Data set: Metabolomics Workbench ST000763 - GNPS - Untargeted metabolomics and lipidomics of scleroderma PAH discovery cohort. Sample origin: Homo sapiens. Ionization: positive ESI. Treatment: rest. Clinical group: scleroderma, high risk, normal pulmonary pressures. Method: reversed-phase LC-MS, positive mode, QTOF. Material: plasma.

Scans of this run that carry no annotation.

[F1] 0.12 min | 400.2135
59.0607   2, 74.0954   17, 88.0726   100, 88.1089   93, 100.1076   21, 199.0675   16, 200.0667   3, 256.9525   3, 271.1406   3, 279.9281   6, 300.1551   10, 338.9486   2, 339.9328   9, 339.9585   30, 341.0813   4, 355.0906   9, 383.2682   23

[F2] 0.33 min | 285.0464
71.0363   32, 73.0281   2, 73.0350   11, 88.0617   31, 90.0609   9, 105.0899   18, 121.0219   26, 124.0396   3, 141.0616   1, 142.0701   5, 173.1128   5, 177.0352   61, 179.0331   100, 184.0240   3, 184.1169   4, 199.0737   3, 201.1141   5, 225.1158   14, 243.1039   3, 243.1180   11, 267.0923   5, 267.1142   8, 268.0689   5, 268.1128   2, 285.0466   33

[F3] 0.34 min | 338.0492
71.0390   21, 73.0356   4, 88.0647   19, 90.0613   5, 105.0901   6, 124.0422   3, 126.0353   1, 141.0651   3, 143.0641   2, 177.0426   100, 179.0398   100, 194.0696   3, 196.0650   2, 230.0481   8, 232.0418   11, 265.0237   1, 283.0494   7, 285.0462   23, 287.0386   2, 336.0501   2, 338.0531   10

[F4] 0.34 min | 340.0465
71.0386   15, 73.0356   7, 88.0642   15, 90.0609   7, 105.0894   5, 107.0872   2, 124.0403   2, 126.0372   4, 141.0682   1, 143.0630   3, 177.0426   35, 179.0402   100, 181.0375   34, 194.0676   1, 196.0675   4, 198.0634   1, 232.0432   8, 234.0407   7, 285.0475   9, 287.0430   15, 338.0486   2, 340.0486   4

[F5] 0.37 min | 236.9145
96.9224   7, 136.9403   51, 138.9390   100, 236.9167   40

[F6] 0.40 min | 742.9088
112.8976   5, 136.9405   17, 218.9437   25, 234.9161   13, 268.8300   5, 284.9718   13, 292.8772   16, 300.9461   59, 308.8540   4, 316.9202   46, 332.8916   5, 382.9495   19, 390.8581   3, 398.9246   20, 414.8942   4, 448.8179   6, 448.9841   3, 464.7804   5, 464.9539   34, 472.8542   5, 480.9256   50, 488.8340   3, 496.9040   9, 546.7855   6, 546.9564   18, 562.7751   3, 562.9309   76, 570.8334   4, 578.8986   29, 644.7698   9, 644.8162   3, 644.8503   5, 644.9351   22, 652.8195   4, 660.9180   7, 742.9104   100

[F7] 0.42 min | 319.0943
94.9312   1, 122.9276   1, 136.9402   16, 138.9378   29, 160.8979   1, 176.8754   1, 176.9307   1, 218.9432   7, 220.8994   1, 220.9420   16, 234.9152   1, 236.9144   9, 258.9839   1, 274.9096   3, 319.0941   100

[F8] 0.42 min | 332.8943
136.9402   100, 176.8732   2, 234.9166   91, 332.8942   37

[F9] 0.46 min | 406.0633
93.0758   1, 105.0730   2, 106.0751   1, 115.1244   1, 121.0659   2, 122.0701   1, 123.0778   1, 148.0673   1, 154.0287   1, 172.9908   1, 192.0609   6, 212.0367   1, 214.0546   1, 222.0183   9, 223.0292   1, 240.0275   1, 250.9846   1, 253.9929   7, 256.0160   1, 258.0265   1, 268.1209   1, 269.1286   2, 283.1071   1, 284.0196   2, 302.0314   5, 328.0179   2, 346.0215   27, 361.9535   2, 368.0500   4, 371.1781   1, 388.0537   6, 388.1843   1, 389.1870   15, 406.0583   100

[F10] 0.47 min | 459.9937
74.0985   17, 105.0712   1, 119.0853   53, 129.0553   3, 135.0800   12, 279.9590   9, 281.1447   7, 295.9196   7, 307.9244   16, 415.2178   67, 421.9324   19, 423.9272   12, 459.9974   100

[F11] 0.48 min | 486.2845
55.0568   1, 83.0872   5, 100.1136   48, 105.0712   4, 121.0656   2, 267.1241   2, 369.1733   1, 387.1813   13, 484.7368   1, 486.2859   100

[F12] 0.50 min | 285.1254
104.9940   3, 120.9652   5, 142.0882   3, 153.0692   4, 155.0721   6, 156.0795   3, 158.0935   5, 169.0793   3, 170.0966   6, 171.0999   4, 172.1031   8, 174.0913   7, 181.0631   6, 183.0666   3, 187.1242   14, 197.0874   9, 198.0893   19, 199.0911   13, 200.0962   3, 202.9651   6, 215.1195   16, 224.1026   3, 225.1044   3, 226.0751   6, 226.0878   9, 227.0789   7, 227.0905   3, 228.0904   50, 239.1150   4, 241.0855   3, 242.1064   6, 243.1116   100, 257.1322   5, 267.1168   4, 267.1537   3, 268.0935   3

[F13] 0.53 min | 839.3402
425.1357   32, 453.1664   100, 839.3392   12

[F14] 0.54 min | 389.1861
77.0477   4, 79.0584   1, 88.0799   3, 93.0701   1, 105.0692   30, 106.0737   15, 107.0803   8, 119.0464   5, 121.0638   11, 122.0685   1, 123.0818   1, 125.0943   2, 131.0646   1, 209.0856   1, 269.0971   2, 282.1123   4, 294.1722   4, 371.1658   2, 372.2367   3, 389.1846   100

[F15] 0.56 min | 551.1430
453.1665   100, 491.1378   1, 551.1416   11

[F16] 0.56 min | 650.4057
119.0855   6, 135.0787   1, 203.1365   1, 219.1748   65, 235.0801   1, 235.1581   1, 236.1406   2, 236.1786   1, 281.1478   1, 295.1183   1, 299.1386   1, 387.1801   1, 415.2126   24, 432.2404   7, 437.1870   2, 437.1992   3, 438.2006   2, 453.1508   1, 453.1665   4, 454.1697   5, 513.2049   1, 633.4222   1, 650.4045   100

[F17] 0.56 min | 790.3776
105.0692   5, 121.0642   3, 147.0628   1, 267.1230   9, 369.1672   2, 376.2413   1, 387.1804   100, 404.2078   56, 432.2219   1, 437.1854   1, 437.1979   2, 438.1917   3, 453.1656   8

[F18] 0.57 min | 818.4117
105.0703   1, 119.0857   12, 135.0803   3, 267.1223   2, 281.1380   6, 295.1176   1, 387.1807   26, 397.2015   2, 404.2055   15, 415.2115   100, 432.2380   48, 818.4081   26

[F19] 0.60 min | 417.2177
91.0526   2, 103.0567   1, 104.0635   1, 107.0872   2, 109.0958   1, 116.0593   1, 117.0690   2, 118.0736   1, 119.0859   63, 120.0892   45, 121.0928   11, 133.0648   2, 134.0696   2, 135.0805   4, 136.0847   3, 137.0886   1, 278.1190   1, 282.1430   2, 283.1402   1, 296.1337   1, 297.1259   1, 399.2094   1, 417.2181   100

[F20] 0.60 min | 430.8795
105.0695   7, 119.0840   18, 119.0950   8, 133.0627   93, 151.0736   6, 279.1195   73, 297.1336   100, 413.1913   24, 415.2073   42

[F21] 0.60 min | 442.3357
57.0742   5, 88.1155   6, 89.0647   15, 100.1149   7, 119.0812   7, 133.0854   21, 177.1097   18, 327.2085   57, 425.3057   100, 442.3313   98

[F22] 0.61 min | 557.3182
84.0830   4, 101.1137   5, 119.0835   2, 143.0824   4, 143.1164   100, 143.1531   47, 229.0605   6, 273.0975   1, 363.1216   10, 372.2296   3, 415.2193   8, 415.2294   5, 437.1846   13, 437.2034   3, 497.2068   66, 504.0963   5, 557.3229   65

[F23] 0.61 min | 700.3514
115.0546   2, 135.0471   2, 201.0547   11, 285.1227   2, 285.2632   4, 286.1429   100, 286.2585   1, 286.2698   3, 415.2159   7, 432.2401   3, 437.2046   1, 453.1672   10, 453.1873   4, 454.1652   10, 455.1774   1, 700.3600   8

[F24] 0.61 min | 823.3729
409.1599   21, 437.1929   100, 453.1631   2, 823.3641   29

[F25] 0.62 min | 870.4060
453.1669   18, 454.1700   38, 455.1679   100, 456.1705   79

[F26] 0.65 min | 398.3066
57.0729   2, 69.0352   2, 89.0612   3, 91.0561   3, 107.0817   1, 109.0714   1, 112.0533   2, 115.0554   2, 117.0681   1, 119.0853   79, 120.0891   46, 133.0639   7, 133.0878   6, 134.0679   5, 135.1215   2, 158.1034   1, 171.1148   1, 177.1119   2, 177.1394   2, 181.1078   1, 187.1642   2, 195.1235   1, 199.1127   2, 200.1114   6, 237.1220   3, 263.1311   2, 264.1349   2, 283.1725   6, 283.1899   2, 297.1366   3, 335.2613   1, 349.1903   1, 363.2514   4, 381.1956   1, 381.2856   41, 398.3054   100

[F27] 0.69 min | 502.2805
70.0669   1, 88.0770   22, 88.1133   15, 119.0858   11, 135.0806   3, 281.1377   2, 295.1172   1, 415.2119   24, 502.2858   100

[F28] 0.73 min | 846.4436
119.0859   11, 135.0809   4, 281.1388   9, 295.1178   3, 397.2013   3, 415.2106   100, 432.2376   29, 846.4409   12

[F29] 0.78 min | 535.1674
401.0950   2, 437.1915   13, 449.1623   1, 451.7415   1, 453.1680   100, 475.1513   14, 535.1644   40

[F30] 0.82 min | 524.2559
175.0145   2, 275.0707   1, 321.0294   1, 331.1304   13, 339.0352   2, 377.0911   5, 387.1927   7, 395.1006   20, 433.1549   8, 451.1645   100, 507.2291   6, 524.2566   16

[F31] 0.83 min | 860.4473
119.0862   6, 133.1010   4, 135.0788   2, 281.1177   1, 281.1433   5, 295.1350   2, 295.1531   5, 346.0234   2, 411.1615   2, 411.1831   3, 415.2088   23, 429.2259   100, 432.2197   1, 432.2438   5, 437.2028   2, 437.2146   2, 446.1309   2, 446.2043   4, 446.2547   62, 453.1611   4, 454.1638   5, 454.1815   2, 592.2344   1, 726.3270   5, 726.3577   2, 798.1729   1, 800.1909   2

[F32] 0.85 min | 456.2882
59.0643   15, 59.0709   9, 70.0687   5, 88.0769   100, 88.1137   96, 119.0844   15, 120.0878   4, 133.0672   6, 156.1380   37, 191.1440   9, 231.1842   6, 279.2295   6, 289.2201   5, 313.1127   24, 358.9452   5, 375.3299   21, 385.2867   8, 385.3100   28, 393.3418   11, 396.2541   8, 397.1973   11, 403.3235   70, 421.3295   83, 439.2431   64, 439.3199   8, 439.3424   33, 439.3588   24

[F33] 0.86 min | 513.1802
98.9770   1, 100.1122   2, 110.9733   2, 110.9829   1, 124.9855   1, 124.9960   1, 155.0000   1, 185.0098   2, 185.0185   2, 187.0476   2, 189.0224   3, 191.0373   1, 215.0361   1, 217.0534   2, 229.0491   2, 229.0597   1, 233.0509   4, 245.0315   4, 245.0546   1, 247.0639   2, 259.0601   3, 275.0589   2, 289.0703   4, 319.0868   9, 379.1040   8, 409.1236   1, 414.1994   1, 415.2140   1, 423.1424   1, 437.1964   4, 453.1591   60, 453.1994   1, 513.1814   100

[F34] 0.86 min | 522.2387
119.0501   1, 163.0159   1, 260.9943   6, 337.0253   10, 385.1620   2, 393.0868   45, 437.1942   4, 449.1496   100, 466.1782   2, 505.2134   10, 505.2436   1, 522.2439   16

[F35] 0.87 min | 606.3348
100.1130   5, 331.1315   2, 377.0916   2, 387.1939   3, 395.1003   5, 433.1565   3, 451.1644   47, 550.2691   22, 606.3325   100

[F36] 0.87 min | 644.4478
133.0860   2, 212.2417   1, 230.2485   100, 239.1544   1, 415.2560   2, 459.2661   2, 459.3058   1, 627.4600   2

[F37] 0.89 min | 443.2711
59.0633   100, 83.0836   4, 100.1136   37, 101.1164   15, 119.0864   70, 120.0904   22, 134.0691   5, 135.0806   5, 147.0657   3, 147.1198   14, 263.1295   23, 264.1301   9, 264.1363   5, 278.9730   9, 279.1210   7, 339.0147   23, 389.3202   11, 389.3419   3, 397.2013   3, 398.2051   73, 399.1841   8, 407.3524   8, 425.3641   6

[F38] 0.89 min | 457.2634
59.0630   10, 88.0740   4, 88.1164   3, 119.0881   8, 129.0528   1, 133.0987   7, 135.0798   2, 157.1350   1, 159.1154   2, 161.1329   22, 180.9778   2, 319.1944   1, 337.2068   12, 357.9776   3, 386.3025   1, 397.2716   2, 422.3434   2, 440.2594   2, 440.2769   2, 440.3453   2, 457.2580   100

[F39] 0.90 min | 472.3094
59.0688   3, 70.0658   3, 74.0980   11, 83.0853   4, 88.0771   100, 88.1134   45, 100.1129   11, 119.0881   8, 133.0649   25, 171.0968   4, 251.1264   37, 303.1496   4, 347.2047   3, 352.1308   4, 373.1986   4, 385.2054   25, 401.3541   3, 409.3190   3, 412.1952   4, 427.2134   20, 437.2321   11, 455.2650   4

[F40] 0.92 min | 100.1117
53.0420   4, 55.0580   100, 83.0877   75, 100.1139   66
